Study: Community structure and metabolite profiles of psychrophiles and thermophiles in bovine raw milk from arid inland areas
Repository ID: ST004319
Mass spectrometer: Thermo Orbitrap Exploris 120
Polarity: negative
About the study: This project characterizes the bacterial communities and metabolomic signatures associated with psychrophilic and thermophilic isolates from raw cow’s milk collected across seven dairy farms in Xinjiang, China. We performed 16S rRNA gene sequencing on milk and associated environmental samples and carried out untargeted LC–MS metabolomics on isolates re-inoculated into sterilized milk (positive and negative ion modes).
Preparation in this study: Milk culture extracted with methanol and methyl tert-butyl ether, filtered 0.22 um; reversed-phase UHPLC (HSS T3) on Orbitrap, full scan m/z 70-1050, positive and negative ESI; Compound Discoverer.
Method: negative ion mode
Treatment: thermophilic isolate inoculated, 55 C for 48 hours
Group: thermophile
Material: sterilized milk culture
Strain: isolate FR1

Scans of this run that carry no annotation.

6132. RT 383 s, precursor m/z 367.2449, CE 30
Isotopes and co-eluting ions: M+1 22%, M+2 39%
mass | abundance
:-: | :-:
183.4438 | 100
136.4016 | 93
130.0876 | 83
125.3599 | 79
73.3777 | 81
57.4506 | 85
55.6543 | 82

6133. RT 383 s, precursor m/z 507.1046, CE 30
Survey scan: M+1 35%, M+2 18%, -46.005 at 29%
mass | abundance
:-: | :-:
462.1017 | 17
461.0995 | 100
461.0345 | 2
461.0153 | 3
329.0034 | 6
303.1625 | 2
117.0000 | 2
93.0474 | 2

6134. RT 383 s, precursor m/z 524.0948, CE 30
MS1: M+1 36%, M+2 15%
mass | abundance
:-: | :-:
469.2168 | 4
427.8395 | 3
392.2379 | 29
391.3018 | 4
391.2358 | 100
391.1883 | 2
193.8636 | 3
61.9886 | 59

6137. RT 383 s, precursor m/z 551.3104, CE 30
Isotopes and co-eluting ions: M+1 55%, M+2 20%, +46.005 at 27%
mass | abundance
:-: | :-:
551.3102 | 100
511.2430 | 3
494.2390 | 3
493.2325 | 13
451.2857 | 2
422.6702 | 2
119.1261 | 2
78.0928 | 2

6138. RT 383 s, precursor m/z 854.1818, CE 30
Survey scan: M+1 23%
mass | abundance
:-: | :-:
724.4386 | 19
627.1273 | 43
547.1057 | 21
527.0913 | 19
303.2337 | 100
296.3575 | 19
283.2658 | 44
219.1508 | 17
196.8952 | 28
178.8856 | 24

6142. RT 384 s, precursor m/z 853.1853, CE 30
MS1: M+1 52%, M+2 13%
mass | abundance
:-: | :-:
647.1292 | 73
627.1257 | 100
607.1168 | 45
587.1086 | 43
567.1033 | 46
547.0976 | 71
527.0920 | 58
507.0853 | 45
443.0501 | 54
423.0464 | 58

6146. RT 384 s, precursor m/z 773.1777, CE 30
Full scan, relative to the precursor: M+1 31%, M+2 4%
mass | abundance
:-: | :-:
587.1288 | 22
567.1230 | 26
527.1080 | 24
507.1030 | 29
487.0959 | 29
467.0907 | 20
447.0839 | 20
427.0775 | 18
283.2654 | 29
281.2495 | 100

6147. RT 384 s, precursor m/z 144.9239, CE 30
mass | abundance
:-: | :-:
100.9340 | 100

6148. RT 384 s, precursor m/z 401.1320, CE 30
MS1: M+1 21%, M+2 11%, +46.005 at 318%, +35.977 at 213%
mass | abundance
:-: | :-:
383.1233 | 1
270.0358 | 7
269.0348 | 100
251.0239 | 4
238.9860 | 1

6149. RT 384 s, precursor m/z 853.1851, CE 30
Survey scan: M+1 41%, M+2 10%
mass | abundance
:-: | :-:
647.1324 | 32
628.1311 | 30
627.1246 | 46
607.1166 | 25
587.1129 | 29
527.0950 | 31
507.0890 | 30
381.0354 | 25
303.2342 | 100
283.2654 | 27

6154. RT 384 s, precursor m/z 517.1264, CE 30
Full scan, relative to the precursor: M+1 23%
mass | abundance
:-: | :-:
471.2137 | 100
384.1234 | 100
349.0103 | 77
347.0128 | 86
219.1661 | 68
176.0786 | 88
145.1555 | 58

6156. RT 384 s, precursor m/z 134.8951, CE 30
mass | abundance
:-: | :-:
134.9395 | 1
134.9222 | 1
134.9167 | 1
134.8952 | 100
134.8687 | 3
134.0479 | 1

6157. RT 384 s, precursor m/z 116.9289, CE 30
mass | abundance
:-: | :-:
116.9291 | 100
99.9262 | 2

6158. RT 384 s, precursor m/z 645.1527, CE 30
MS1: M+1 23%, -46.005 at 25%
mass | abundance
:-: | :-:
627.5204 | 100
513.1710 | 34
512.1675 | 43
419.0908 | 28
399.0834 | 56
379.0797 | 41
359.0700 | 37
356.1410 | 25
268.8987 | 26
180.0274 | 25

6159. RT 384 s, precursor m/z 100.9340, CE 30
mass | abundance
:-: | :-:
100.9340 | 100
73.0299 | 2
59.0140 | 1
57.0345 | 1

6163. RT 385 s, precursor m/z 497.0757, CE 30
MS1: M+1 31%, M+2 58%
mass | abundance
:-: | :-:
461.1004 | 100
182.3278 | 12
132.5894 | 13
83.9524 | 12

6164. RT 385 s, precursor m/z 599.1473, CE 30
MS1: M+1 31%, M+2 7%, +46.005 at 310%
mass | abundance
:-: | :-:
552.3183 | 100
433.1063 | 84
353.0790 | 69
131.8820 | 64
94.0628 | 75

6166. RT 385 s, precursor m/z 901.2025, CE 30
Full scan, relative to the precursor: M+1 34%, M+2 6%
mass | abundance
:-: | :-:
675.1409 | 83
655.1351 | 70
615.1204 | 56
595.1143 | 75
575.1099 | 100
555.1027 | 95
535.0964 | 85
515.0891 | 73
495.0826 | 68
475.0754 | 47

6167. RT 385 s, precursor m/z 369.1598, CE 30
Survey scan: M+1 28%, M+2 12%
mass | abundance
:-: | :-:
323.3336 | 100
300.1219 | 71
168.9900 | 61
144.0046 | 79

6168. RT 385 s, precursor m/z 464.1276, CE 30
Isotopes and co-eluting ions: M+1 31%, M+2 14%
mass | abundance
:-: | :-:
419.2529 | 10
406.2351 | 25
405.2329 | 53
213.2415 | 6
105.9138 | 6
90.0551 | 5
61.9886 | 100

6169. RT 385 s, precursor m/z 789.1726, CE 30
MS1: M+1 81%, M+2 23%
mass | abundance
:-: | :-:
284.2674 | 31
283.2662 | 49
281.2499 | 93
255.2347 | 92
152.9968 | 45
116.9292 | 100

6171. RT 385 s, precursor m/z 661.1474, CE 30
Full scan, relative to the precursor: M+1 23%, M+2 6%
mass | abundance
:-: | :-:
618.3245 | 15
529.1815 | 24
511.1699 | 100
475.0968 | 12
389.0595 | 19
369.0543 | 27
349.0476 | 14
329.0416 | 19
255.2331 | 51
241.2179 | 44

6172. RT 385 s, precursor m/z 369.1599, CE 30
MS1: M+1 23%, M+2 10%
mass | abundance
:-: | :-:
323.3314 | 100
180.8274 | 85
172.9850 | 90
102.9217 | 85
85.8892 | 85

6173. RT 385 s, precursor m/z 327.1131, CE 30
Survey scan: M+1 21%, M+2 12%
mass | abundance
:-: | :-:
300.9093 | 100
112.0007 | 86

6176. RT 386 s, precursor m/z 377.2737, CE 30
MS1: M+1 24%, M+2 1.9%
mass | abundance
:-: | :-:
285.2786 | 100
131.5717 | 99
128.5147 | 93
69.0206 | 100

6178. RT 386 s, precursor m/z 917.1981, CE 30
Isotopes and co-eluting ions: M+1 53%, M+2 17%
mass | abundance
:-: | :-:
691.1343 | 82
671.1292 | 100
631.1163 | 46
611.1126 | 72
591.1031 | 77
571.0946 | 96
551.0942 | 58
467.0528 | 55
116.9292 | 54
103.0405 | 48

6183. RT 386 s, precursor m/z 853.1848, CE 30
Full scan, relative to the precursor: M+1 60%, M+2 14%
mass | abundance
:-: | :-:
664.0955 | 16
627.1220 | 33
619.3420 | 16
463.0589 | 16
303.2336 | 100
283.2653 | 65
196.8950 | 29
178.8851 | 27
134.8952 | 17
116.9295 | 18

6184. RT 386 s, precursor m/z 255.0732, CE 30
mass | abundance
:-: | :-:
228.0645 | 97
108.4899 | 96
61.7361 | 92
50.1927 | 100

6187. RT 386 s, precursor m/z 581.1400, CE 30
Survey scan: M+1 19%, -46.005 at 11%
mass | abundance
:-: | :-:
550.5613 | 56
535.1323 | 96
116.9292 | 100
71.0257 | 46

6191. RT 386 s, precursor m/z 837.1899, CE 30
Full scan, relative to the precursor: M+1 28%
mass | abundance
:-: | :-:
631.1353 | 70
611.1271 | 54
591.1219 | 48
571.1154 | 79
551.1087 | 91
531.1022 | 100
511.0962 | 81
491.0891 | 65
471.0819 | 52
451.0751 | 46

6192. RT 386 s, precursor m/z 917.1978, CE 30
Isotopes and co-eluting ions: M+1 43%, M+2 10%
mass | abundance
:-: | :-:
692.1420 | 49
691.1398 | 38
672.1379 | 85
612.1126 | 53
611.1182 | 42
592.1128 | 48
591.1058 | 45
572.1013 | 52
116.9292 | 100
103.0402 | 38

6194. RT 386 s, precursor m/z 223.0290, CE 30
mass | abundance
:-: | :-:
223.1623 | 3
223.0573 | 5
223.0291 | 100
222.1584 | 22

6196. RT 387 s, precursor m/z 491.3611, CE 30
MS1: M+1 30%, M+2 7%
mass | abundance
:-: | :-:
491.3615 | 3
445.3590 | 1
434.2669 | 13
433.2647 | 100
419.2630 | 1
80.9655 | 4

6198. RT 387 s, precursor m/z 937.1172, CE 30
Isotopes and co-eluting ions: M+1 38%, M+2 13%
mass | abundance
:-: | :-:
671.1633 | 8
631.1351 | 18
611.1313 | 14
551.1035 | 9
531.1018 | 11
267.2342 | 11
241.2183 | 8
154.1892 | 8
144.9243 | 25
100.9341 | 100

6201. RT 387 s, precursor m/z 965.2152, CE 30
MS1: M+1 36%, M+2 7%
mass | abundance
:-: | :-:
739.1557 | 56
719.1456 | 69
659.1284 | 59
639.1219 | 82
619.1146 | 100
599.1090 | 100
579.1030 | 94
559.0963 | 84
539.0893 | 69
519.0825 | 54

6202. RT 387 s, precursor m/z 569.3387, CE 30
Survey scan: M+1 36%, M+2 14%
mass | abundance
:-: | :-:
523.3348 | 4
505.3224 | 3
392.2372 | 12
391.2352 | 100
391.1815 | 2
147.1856 | 1

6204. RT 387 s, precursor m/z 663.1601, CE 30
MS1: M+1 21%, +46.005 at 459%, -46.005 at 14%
mass | abundance
:-: | :-:
513.1736 | 51
512.1691 | 53
417.0895 | 39
393.7652 | 35
367.3007 | 49
255.2334 | 34
241.2188 | 100
116.0056 | 34

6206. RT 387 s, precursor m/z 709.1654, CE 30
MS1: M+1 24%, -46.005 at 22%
mass | abundance
:-: | :-:
583.2997 | 39
523.1141 | 70
483.1068 | 39
463.0954 | 71
443.0913 | 100
423.0820 | 55
403.0775 | 53
388.9686 | 43
242.2209 | 46
241.2171 | 71

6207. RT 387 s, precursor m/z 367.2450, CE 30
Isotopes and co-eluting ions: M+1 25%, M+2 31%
mass | abundance
:-: | :-:
334.0440 | 88
299.0805 | 82
275.2021 | 100

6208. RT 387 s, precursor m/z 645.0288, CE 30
mass | abundance
:-: | :-:
627.5214 | 100
513.1708 | 41
512.1758 | 90
479.1079 | 48
473.5467 | 27
459.1021 | 38
419.0908 | 59
399.0842 | 69
359.0688 | 42
319.0521 | 33

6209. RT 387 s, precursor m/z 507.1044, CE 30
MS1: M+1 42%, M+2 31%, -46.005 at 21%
mass | abundance
:-: | :-:
483.3823 | 2
462.1006 | 16
461.0994 | 100
385.6906 | 3
347.0127 | 6
329.0005 | 4
252.7754 | 2

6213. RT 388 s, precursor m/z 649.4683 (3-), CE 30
mass | abundance
:-: | :-:
649.4674 | 100
455.3443 | 1
454.3403 | 10
440.3257 | 5
436.3289 | 1
390.9673 | 1
389.9683 | 1
388.9666 | 3
348.9188 | 2
346.9192 | 2

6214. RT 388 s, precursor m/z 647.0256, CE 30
mass | abundance
:-: | :-:
628.5326 | 11
583.3046 | 14
503.0591 | 14
469.2129 | 22
461.0090 | 29
391.2285 | 9
388.9691 | 100
346.9207 | 57
255.2331 | 97
152.9963 | 30

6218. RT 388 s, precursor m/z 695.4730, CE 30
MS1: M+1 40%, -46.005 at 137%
mass | abundance
:-: | :-:
649.4637 | 36
404.7256 | 7
280.2382 | 9
279.2335 | 100
242.2198 | 15
241.2178 | 16
152.9962 | 38
100.9613 | 12
78.9597 | 10

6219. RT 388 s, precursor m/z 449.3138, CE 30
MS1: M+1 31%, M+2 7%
mass | abundance
:-: | :-:
444.0181 | 26
393.1991 | 28
271.0342 | 100
270.0351 | 27
269.0350 | 42
187.0278 | 23
75.0358 | 22

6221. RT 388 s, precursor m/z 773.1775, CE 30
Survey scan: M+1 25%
mass | abundance
:-: | :-:
527.1086 | 15
507.1026 | 22
487.0956 | 21
467.0896 | 19
447.0834 | 15
427.0764 | 12
283.2650 | 28
282.2534 | 13
281.2494 | 100
196.8952 | 15

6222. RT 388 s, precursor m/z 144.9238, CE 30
mass | abundance
:-: | :-:
100.9340 | 100
100.6985 | 3
79.6893 | 4
66.1351 | 3

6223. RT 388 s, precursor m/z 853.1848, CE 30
mass | abundance
:-: | :-:
648.1334 | 12
482.7842 | 10
303.2338 | 100
283.2655 | 45
196.8951 | 26
178.8858 | 16
134.8946 | 19

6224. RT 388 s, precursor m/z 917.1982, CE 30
mass | abundance
:-: | :-:
692.1359 | 34
116.9291 | 100

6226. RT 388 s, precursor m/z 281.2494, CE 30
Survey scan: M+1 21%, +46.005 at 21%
mass | abundance
:-: | :-:
281.2495 | 100
149.0101 | 1

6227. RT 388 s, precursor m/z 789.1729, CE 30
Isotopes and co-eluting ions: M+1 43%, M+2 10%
mass | abundance
:-: | :-:
708.9052 | 29
284.2691 | 21
283.2657 | 40
281.2491 | 100
277.2170 | 23
255.2345 | 71
188.8096 | 21
168.9492 | 23
152.9966 | 26
116.9292 | 54

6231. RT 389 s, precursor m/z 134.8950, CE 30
mass | abundance
:-: | :-:
134.9395 | 1
134.9222 | 1
134.9167 | 1
134.8952 | 100
134.8689 | 2

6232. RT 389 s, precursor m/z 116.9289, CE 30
mass | abundance
:-: | :-:
116.9290 | 100
99.9261 | 2

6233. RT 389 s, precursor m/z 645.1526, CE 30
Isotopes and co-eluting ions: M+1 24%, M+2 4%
mass | abundance
:-: | :-:
627.5231 | 100
513.1710 | 44
512.1694 | 70
511.1703 | 34
479.1081 | 78
419.0938 | 41
399.0826 | 57
352.9056 | 32
98.9215 | 36

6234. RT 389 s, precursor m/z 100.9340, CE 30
mass | abundance
:-: | :-:
100.9340 | 100
73.0298 | 2

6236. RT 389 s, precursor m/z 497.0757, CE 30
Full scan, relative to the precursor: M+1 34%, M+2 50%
mass | abundance
:-: | :-:
462.1017 | 19
461.0997 | 100
347.0101 | 4
346.9221 | 3
329.0028 | 5
276.2528 | 3
274.8827 | 10
100.9344 | 9

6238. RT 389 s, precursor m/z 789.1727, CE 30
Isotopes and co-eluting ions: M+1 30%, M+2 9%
mass | abundance
:-: | :-:
543.1103 | 33
523.1009 | 40
518.2585 | 26
283.2651 | 79
281.2500 | 100
277.2183 | 54
255.2349 | 77
152.9960 | 45
116.9292 | 90

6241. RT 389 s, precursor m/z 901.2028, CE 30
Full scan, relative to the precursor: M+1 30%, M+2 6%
mass | abundance
:-: | :-:
675.1425 | 63
655.1371 | 40
635.1282 | 53
615.1231 | 72
595.1163 | 91
575.1095 | 100
555.1031 | 98
535.0961 | 75
515.0891 | 54
495.0833 | 48

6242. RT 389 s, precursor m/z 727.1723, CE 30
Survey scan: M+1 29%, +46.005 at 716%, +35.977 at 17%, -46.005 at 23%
mass | abundance
:-: | :-:
681.6248 | 25
680.6196 | 46
541.1241 | 23
521.1181 | 38
384.0551 | 20
311.2961 | 97
281.2495 | 39
279.2338 | 100
152.9972 | 63
78.9595 | 26

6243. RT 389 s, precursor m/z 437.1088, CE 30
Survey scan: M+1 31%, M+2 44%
mass | abundance
:-: | :-:
269.0345 | 100
262.6012 | 48
229.3275 | 41
163.2437 | 40
87.7682 | 40
67.4134 | 41
65.3841 | 40

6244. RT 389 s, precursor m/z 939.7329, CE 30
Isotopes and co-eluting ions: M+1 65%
mass | abundance
:-: | :-:
878.9376 | 64
795.9235 | 68
701.1581 | 67
479.9970 | 66
393.7519 | 65
180.9622 | 66
116.9295 | 100

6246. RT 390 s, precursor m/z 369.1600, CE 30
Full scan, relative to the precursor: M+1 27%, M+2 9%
mass | abundance
:-: | :-:
323.3349 | 70
323.1553 | 93
209.0674 | 29
168.9900 | 100
134.8454 | 27
99.0863 | 29
63.9866 | 32

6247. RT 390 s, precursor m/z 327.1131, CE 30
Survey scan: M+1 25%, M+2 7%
mass | abundance
:-: | :-:
131.1465 | 94
104.0234 | 90
84.9117 | 95
70.8889 | 100

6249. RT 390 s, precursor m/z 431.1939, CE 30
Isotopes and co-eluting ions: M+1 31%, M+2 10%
mass | abundance
:-: | :-:
431.1942 | 100
413.1844 | 12
341.0754 | 6
238.2281 | 4
178.9113 | 26
177.9044 | 7
162.9166 | 14
129.1115 | 4
125.0623 | 4

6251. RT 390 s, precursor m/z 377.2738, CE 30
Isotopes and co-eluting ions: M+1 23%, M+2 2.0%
mass | abundance
:-: | :-:
300.0128 | 100
261.0541 | 88
201.6184 | 95
111.7328 | 82
105.7898 | 96
104.0988 | 86
87.7961 | 84
50.5210 | 85

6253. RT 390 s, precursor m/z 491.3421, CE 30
mass | abundance
:-: | :-:
434.2673 | 13
433.2648 | 100
433.2043 | 1
331.2719 | 1

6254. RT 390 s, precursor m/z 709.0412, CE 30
mass | abundance
:-: | :-:
541.2554 | 50
523.1172 | 63
443.0892 | 43
423.0851 | 58
403.0747 | 45
388.9709 | 77
383.0670 | 47
274.8816 | 42
242.2225 | 66
241.2183 | 100

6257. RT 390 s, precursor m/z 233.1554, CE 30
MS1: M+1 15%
mass | abundance
:-: | :-:
233.1556 | 100
209.0172 | 1

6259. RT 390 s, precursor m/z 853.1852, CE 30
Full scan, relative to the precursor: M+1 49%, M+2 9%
mass | abundance
:-: | :-:
648.1283 | 20
647.1266 | 16
623.0231 | 16
587.1074 | 24
547.1000 | 17
303.2343 | 100
283.2650 | 64
196.8951 | 39
178.8849 | 26
134.8951 | 19

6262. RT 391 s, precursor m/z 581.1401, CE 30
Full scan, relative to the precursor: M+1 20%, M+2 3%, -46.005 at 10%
mass | abundance
:-: | :-:
535.1464 | 100
373.7684 | 64
202.2016 | 71
116.9295 | 77

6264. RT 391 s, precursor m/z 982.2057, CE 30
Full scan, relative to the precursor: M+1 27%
mass | abundance
:-: | :-:
831.7701 | 55
737.2282 | 54
255.2336 | 100
148.8868 | 53
128.0010 | 48

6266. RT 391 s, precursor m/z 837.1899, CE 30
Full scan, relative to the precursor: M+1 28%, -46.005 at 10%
mass | abundance
:-: | :-:
631.1362 | 62
611.1272 | 50
591.1203 | 44
571.1168 | 65
551.1099 | 100
531.1027 | 85
511.0963 | 71
491.0883 | 58
471.0815 | 46
451.0750 | 37

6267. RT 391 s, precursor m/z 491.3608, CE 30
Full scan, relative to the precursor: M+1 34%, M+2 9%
mass | abundance
:-: | :-:
445.3601 | 2
434.2653 | 13
433.2647 | 100
107.1478 | 1

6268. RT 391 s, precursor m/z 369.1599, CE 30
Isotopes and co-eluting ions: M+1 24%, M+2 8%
mass | abundance
:-: | :-:
325.9444 | 72
323.3357 | 100
128.4473 | 80
125.5856 | 76
62.7668 | 78
54.7811 | 74
51.7533 | 68

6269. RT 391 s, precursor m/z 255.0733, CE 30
mass | abundance
:-: | :-:
201.3269 | 100
124.6552 | 92
98.6772 | 95
69.9747 | 90
66.2391 | 93
56.2158 | 88

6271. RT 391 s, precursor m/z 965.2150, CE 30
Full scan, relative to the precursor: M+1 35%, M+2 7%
mass | abundance
:-: | :-:
739.1525 | 46
719.1467 | 50
679.1337 | 59
659.1279 | 91
639.1220 | 100
619.1154 | 99
599.1083 | 99
579.1017 | 87
559.0962 | 70
539.0883 | 53

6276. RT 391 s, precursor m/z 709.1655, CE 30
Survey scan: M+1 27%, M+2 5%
mass | abundance
:-: | :-:
541.2559 | 57
523.1174 | 72
463.0951 | 98
443.0896 | 100
423.0831 | 65
403.0762 | 61
388.9681 | 74
383.0706 | 55
242.2211 | 67
241.2185 | 90

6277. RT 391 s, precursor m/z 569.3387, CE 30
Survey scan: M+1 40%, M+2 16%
mass | abundance
:-: | :-:
523.3342 | 6
505.3232 | 3
392.2375 | 14
391.2354 | 100
391.1848 | 2

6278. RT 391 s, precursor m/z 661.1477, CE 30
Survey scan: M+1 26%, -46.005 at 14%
mass | abundance
:-: | :-:
529.1765 | 35
511.1692 | 100
379.9975 | 17
352.1316 | 18
255.2343 | 69
241.2193 | 43
152.9964 | 26
100.0106 | 17

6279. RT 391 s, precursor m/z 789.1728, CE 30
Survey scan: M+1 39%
mass | abundance
:-: | :-:
525.1057 | 34
482.2985 | 24
465.0886 | 23
445.0899 | 42
382.1071 | 24
281.2498 | 85
278.8081 | 22
277.2157 | 42
255.2346 | 100
116.9291 | 56

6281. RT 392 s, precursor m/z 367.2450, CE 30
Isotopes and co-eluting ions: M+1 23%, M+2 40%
mass | abundance
:-: | :-:
349.2719 | 72
307.3057 | 91
298.1216 | 100
148.8415 | 61

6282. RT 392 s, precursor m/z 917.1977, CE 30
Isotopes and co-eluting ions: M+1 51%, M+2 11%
mass | abundance
:-: | :-:
743.1965 | 19
632.1298 | 22
612.1147 | 25
592.1060 | 25
591.1030 | 25
571.1025 | 21
164.8146 | 17
116.9289 | 100

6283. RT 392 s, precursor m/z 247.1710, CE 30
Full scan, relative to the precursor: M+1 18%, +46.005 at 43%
mass | abundance
:-: | :-:
247.1711 | 100
61.1695 | 1

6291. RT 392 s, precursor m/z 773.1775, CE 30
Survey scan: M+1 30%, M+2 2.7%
mass | abundance
:-: | :-:
567.1235 | 13
527.1097 | 11
507.1028 | 15
487.0966 | 15
467.0896 | 12
447.0833 | 11
283.2652 | 29
282.2531 | 12
281.2495 | 100
196.8956 | 24

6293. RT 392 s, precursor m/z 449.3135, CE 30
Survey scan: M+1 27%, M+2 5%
mass | abundance
:-: | :-:
271.0337 | 100
183.4346 | 35
128.8996 | 34
96.1416 | 32
56.2092 | 31
53.8813 | 31
51.5363 | 33

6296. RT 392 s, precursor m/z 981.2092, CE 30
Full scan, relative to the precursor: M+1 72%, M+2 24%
mass | abundance
:-: | :-:
676.1257 | 35
656.1168 | 40
655.1164 | 29
636.1141 | 37
635.1082 | 49
616.1108 | 30
615.1044 | 33
277.2179 | 43
255.2333 | 100
116.9287 | 30

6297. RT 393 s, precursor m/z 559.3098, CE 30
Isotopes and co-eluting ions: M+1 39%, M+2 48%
mass | abundance
:-: | :-:
391.2349 | 100
96.2982 | 41
74.6723 | 34
69.1405 | 31

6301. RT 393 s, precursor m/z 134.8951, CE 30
mass | abundance
:-: | :-:
134.9396 | 1
134.9223 | 1
134.9167 | 1
134.8952 | 100
134.8689 | 2

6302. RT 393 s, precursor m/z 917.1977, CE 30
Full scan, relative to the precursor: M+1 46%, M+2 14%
mass | abundance
:-: | :-:
652.1220 | 36
632.1179 | 28
612.1162 | 44
591.1019 | 35
572.1030 | 44
532.0829 | 29
465.0526 | 43
425.0426 | 28
236.8540 | 22
116.9292 | 100

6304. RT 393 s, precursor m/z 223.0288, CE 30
mass | abundance
:-: | :-:
223.0291 | 100
158.3999 | 2
112.8381 | 2
90.2812 | 2
88.1263 | 2
81.5778 | 2
65.2043 | 2
55.5275 | 2

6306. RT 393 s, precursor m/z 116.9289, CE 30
mass | abundance
:-: | :-:
116.9290 | 100
99.9261 | 2

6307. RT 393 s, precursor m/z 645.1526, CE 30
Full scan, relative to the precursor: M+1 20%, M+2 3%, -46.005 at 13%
mass | abundance
:-: | :-:
627.5257 | 100
513.1721 | 42
512.1699 | 73
511.1686 | 24
479.1110 | 29
419.0872 | 31
399.0834 | 40

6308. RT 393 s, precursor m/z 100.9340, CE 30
mass | abundance
:-: | :-:
100.9340 | 100
73.0298 | 3

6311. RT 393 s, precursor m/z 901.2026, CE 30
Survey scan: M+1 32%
mass | abundance
:-: | :-:
675.1451 | 51
655.1334 | 48
635.1296 | 48
615.1226 | 77
595.1168 | 100
575.1089 | 87
555.1018 | 83
535.0967 | 69
515.0905 | 58
495.0817 | 43

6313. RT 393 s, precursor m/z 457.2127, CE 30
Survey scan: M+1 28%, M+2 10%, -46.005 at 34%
mass | abundance
:-: | :-:
447.2626 | 3
411.2475 | 13
410.2464 | 15
394.1989 | 11
393.1940 | 100
392.2383 | 19
315.1390 | 3
294.3002 | 3
235.0835 | 3
171.1353 | 2

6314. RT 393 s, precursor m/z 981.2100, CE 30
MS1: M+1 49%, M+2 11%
mass | abundance
:-: | :-:
756.1555 | 65
696.1301 | 68
676.1293 | 87
675.1243 | 68
655.1179 | 88
635.1151 | 65
616.1119 | 79
615.1052 | 74
575.0923 | 71
255.2338 | 100

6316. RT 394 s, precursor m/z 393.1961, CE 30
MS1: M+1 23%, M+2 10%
mass | abundance
:-: | :-:
393.1964 | 100
375.1870 | 1
335.1186 | 1

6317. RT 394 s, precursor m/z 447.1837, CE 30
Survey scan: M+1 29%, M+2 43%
mass | abundance
:-: | :-:
394.1982 | 11
393.1969 | 100
270.1295 | 2
270.0363 | 4
269.0349 | 46

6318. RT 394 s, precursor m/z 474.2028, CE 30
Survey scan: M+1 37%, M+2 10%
mass | abundance
:-: | :-:
456.1648 | 5
455.1696 | 2
342.0772 | 3
341.0755 | 2
297.1529 | 1
210.7686 | 1
207.9898 | 1
167.9323 | 1
96.1199 | 1
61.9886 | 100

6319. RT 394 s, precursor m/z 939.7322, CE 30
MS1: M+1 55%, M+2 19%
mass | abundance
:-: | :-:
664.6014 | 65
246.3309 | 60
126.1542 | 63
116.9284 | 100

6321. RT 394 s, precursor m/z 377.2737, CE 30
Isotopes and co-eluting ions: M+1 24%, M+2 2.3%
mass | abundance
:-: | :-:
366.7253 | 92
304.0798 | 100
174.9579 | 78
81.7286 | 77
57.3740 | 78
55.7158 | 81

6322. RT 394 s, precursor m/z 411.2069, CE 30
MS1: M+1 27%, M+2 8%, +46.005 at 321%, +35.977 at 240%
mass | abundance
:-: | :-:
394.1984 | 13
393.1955 | 100
392.2384 | 8
330.6614 | 1
315.2240 | 1
235.0843 | 3
128.8444 | 1

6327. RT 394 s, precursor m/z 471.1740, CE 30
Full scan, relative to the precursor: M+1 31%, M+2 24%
mass | abundance
:-: | :-:
471.1677 | 1
454.1652 | 13
453.1639 | 100
431.1081 | 2

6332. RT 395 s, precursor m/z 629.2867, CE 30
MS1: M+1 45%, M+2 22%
mass | abundance
:-: | :-:
629.2850 | 10
612.2787 | 17
611.2764 | 77
584.2991 | 3
583.2996 | 14
462.1002 | 5
461.1000 | 23
454.1651 | 15
453.1636 | 100
67.9210 | 3

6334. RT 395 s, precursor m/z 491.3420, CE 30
mass | abundance
:-: | :-:
434.2659 | 14
433.2648 | 100
433.2023 | 2
175.1174 | 1

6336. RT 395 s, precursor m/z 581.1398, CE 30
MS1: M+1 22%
mass | abundance
:-: | :-:
535.5226 | 26
535.1357 | 100
534.1423 | 61
355.0762 | 64
335.0700 | 27
279.2345 | 50
255.2354 | 54
152.9968 | 64
116.9290 | 68
80.9656 | 38

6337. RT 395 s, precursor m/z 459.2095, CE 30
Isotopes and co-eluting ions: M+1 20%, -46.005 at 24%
mass | abundance
:-: | :-:
443.2483 | 6
401.2028 | 35
396.1971 | 10
395.1965 | 100
394.1984 | 95
378.2836 | 4
375.1862 | 21
337.2183 | 7
115.0013 | 4

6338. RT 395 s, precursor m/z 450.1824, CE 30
mass | abundance
:-: | :-:
414.1921 | 6
396.2009 | 25
395.1972 | 53
394.1995 | 71
393.1971 | 100

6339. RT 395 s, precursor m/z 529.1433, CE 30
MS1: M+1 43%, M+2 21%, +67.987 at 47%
mass | abundance
:-: | :-:
511.1718 | 61
393.2365 | 30
392.2374 | 55
391.2358 | 31
362.1799 | 20
161.8808 | 22
146.9366 | 21
116.9290 | 100
113.1236 | 21

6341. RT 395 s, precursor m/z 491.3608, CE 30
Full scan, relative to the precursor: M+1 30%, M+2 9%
mass | abundance
:-: | :-:
434.2667 | 13
433.2647 | 100

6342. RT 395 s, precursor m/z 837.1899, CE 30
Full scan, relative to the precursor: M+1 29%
mass | abundance
:-: | :-:
631.1351 | 64
611.1239 | 58
591.1248 | 40
571.1157 | 75
551.1093 | 100
531.1031 | 95
511.0958 | 81
491.0907 | 70
471.0849 | 46
451.0759 | 42

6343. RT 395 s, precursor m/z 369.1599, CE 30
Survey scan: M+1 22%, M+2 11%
mass | abundance
:-: | :-:
345.7654 | 58
323.1549 | 61
307.8385 | 43
202.8046 | 51
168.9904 | 100
163.9308 | 52
144.8950 | 44
103.1010 | 45

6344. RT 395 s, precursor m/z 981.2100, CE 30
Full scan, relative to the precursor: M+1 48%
mass | abundance
:-: | :-:
695.1310 | 30
655.1144 | 26
636.1208 | 38
635.1127 | 55
596.0997 | 26
595.1046 | 24
449.0441 | 25
282.2487 | 25
277.2159 | 29
255.2342 | 100

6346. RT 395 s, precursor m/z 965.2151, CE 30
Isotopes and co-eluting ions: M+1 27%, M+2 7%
mass | abundance
:-: | :-:
739.1514 | 47
699.1386 | 51
679.1326 | 67
659.1279 | 91
639.1221 | 100
619.1149 | 96
599.1088 | 93
579.1022 | 83
559.0958 | 66
539.0881 | 48

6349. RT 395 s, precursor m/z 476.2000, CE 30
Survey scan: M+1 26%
mass | abundance
:-: | :-:
138.8638 | 4
105.8846 | 4
98.0597 | 4
92.8697 | 4
62.9859 | 4
61.9886 | 100

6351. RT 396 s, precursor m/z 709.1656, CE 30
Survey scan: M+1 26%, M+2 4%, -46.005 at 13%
mass | abundance
:-: | :-:
651.3459 | 58
583.3004 | 61
541.2522 | 56
523.1169 | 80
463.0970 | 86
443.0885 | 81
423.0817 | 63
388.9683 | 64
242.2212 | 68
241.2181 | 100

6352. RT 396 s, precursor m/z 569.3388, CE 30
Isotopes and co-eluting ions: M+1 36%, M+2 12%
mass | abundance
:-: | :-:
524.3366 | 1
523.3307 | 5
505.3213 | 3
392.2373 | 12
391.2354 | 100

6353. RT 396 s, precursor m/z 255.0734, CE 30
mass | abundance
:-: | :-:
105.6865 | 100
